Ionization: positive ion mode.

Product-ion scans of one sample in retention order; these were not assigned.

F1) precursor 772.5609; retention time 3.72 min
(200.960 40); (204.951 54); (226.951 188); (242.921 51); (256.963 54); (306.282 146); (338.345 50); (362.924 66); (631.567 1000); (631.612 83); (632.571 435); (633.561 75); (659.592 202); (659.618 88)

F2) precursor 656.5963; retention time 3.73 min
(200.954 219); (223.068 184); (226.952 587); (252.263 135); (254.286 162); (264.268 531); (265.255 192); (265.274 179); (270.280 437); (282.278 995); (283.282 265); (300.296 369); (301.294 147); (396.835 125); (445.123 125); (522.228 118); (567.887 123); (620.588 199); (620.613 165); (638.611 1000); (638.701 189); (639.629 189)

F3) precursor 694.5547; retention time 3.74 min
(198.955 193); (200.951 78); (211.000 64); (226.952 367); (236.952 69); (243.942 66); (248.878 59); (264.937 60); (288.905 99); (288.917 94); (328.916 78); (424.898 66); (492.848 80); (504.860 64); (514.859 85); (542.346 60); (579.838 60); (614.637 64); (620.789 78); (628.801 82); (692.365 64); (694.562 1000)

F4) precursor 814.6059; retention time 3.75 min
(200.953 158); (226.953 1000); (242.925 395); (256.964 217); (288.921 276); (498.713 135); (502.325 316); (534.404 138); (536.309 161); (552.400 431); (576.825 135); (631.565 408); (678.602 684); (679.583 168); (746.557 135); (759.655 145); (790.823 145)

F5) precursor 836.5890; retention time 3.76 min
(198.958 180); (218.920 175); (220.943 250); (221.118 148); (226.951 1000); (226.997 157); (242.946 137); (424.960 119); (427.884 116); (449.871 177); (502.334 140); (527.853 116); (631.564 480); (632.579 230); (653.506 148); (653.543 709); (653.561 677); (654.548 558); (777.541 119); (778.559 250); (779.546 137); (779.567 119)

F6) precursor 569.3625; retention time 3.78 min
(216.921 215); (226.952 1000); (226.971 240); (227.965 236); (228.964 206); (245.941 240); (294.936 227); (306.845 180); (310.941 185); (338.948 309); (368.836 167); (371.221 901); (376.913 313); (396.900 189); (399.793 210); (405.798 219); (430.894 206); (442.951 167); (458.858 223); (471.790 219); (484.934 206); (498.817 210)

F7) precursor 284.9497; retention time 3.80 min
(196.923 647); (197.972 794); (218.858 353); (224.954 1000); (228.957 706); (229.138 647); (232.994 647); (233.173 794); (242.060 588); (242.963 647); (243.106 559); (244.131 500); (245.003 794); (246.964 912); (249.093 676); (251.195 883); (251.955 853); (259.188 853); (266.212 706); (268.111 853); (268.952 853); (269.195 941)

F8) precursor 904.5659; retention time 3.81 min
(216.922 274); (218.921 129); (226.952 1000); (272.946 109); (288.918 109); (362.922 124); (373.935 114); (465.219 109); (631.589 109); (653.525 131); (653.551 428); (653.643 98); (655.539 102); (685.837 131); (777.513 107); (777.552 279); (778.539 138); (779.558 102); (817.535 105); (836.614 262); (836.664 145); (837.621 136)

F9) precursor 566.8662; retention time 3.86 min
(200.952 99); (220.924 90); (226.952 1000); (255.936 113); (256.953 125); (267.926 122); (270.959 122); (294.938 178); (304.899 115); (308.925 109); (362.928 143); (362.942 99); (362.957 111); (371.242 136); (421.367 88); (430.891 92); (430.912 176); (453.827 109); (455.230 95); (457.249 113); (498.836 106); (498.896 99)

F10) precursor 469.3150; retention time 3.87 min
(194.940 464); (195.050 219); (200.956 593); (208.886 206); (223.132 200); (224.217 200); (226.949 310); (247.217 264); (262.920 400); (270.961 194); (276.908 252); (283.176 1000); (285.923 200); (288.923 458); (301.143 271); (303.967 194); (328.922 226); (330.918 284); (340.968 323); (341.943 316); (384.083 213); (414.379 194)

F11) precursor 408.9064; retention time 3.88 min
(195.122 1000); (210.928 113); (220.938 132); (226.948 175); (226.965 195); (251.180 113); (253.062 128); (253.156 113); (272.933 113); (272.948 253); (278.913 125); (293.954 226); (297.057 117); (304.869 121); (320.942 163); (339.988 113); (361.979 125); (373.705 132); (375.328 121); (379.909 230); (394.202 156); (401.208 132)

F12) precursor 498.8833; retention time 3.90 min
(226.954 1000); (226.974 319); (227.012 83); (227.051 131); (227.955 80); (230.963 83); (266.893 148); (283.172 272); (288.915 126); (294.935 114); (306.812 144); (318.793 88); (321.235 90); (322.954 148); (331.923 114); (362.923 88); (379.933 90); (396.844 95); (413.037 83); (425.913 83); (430.843 122); (497.378 156)
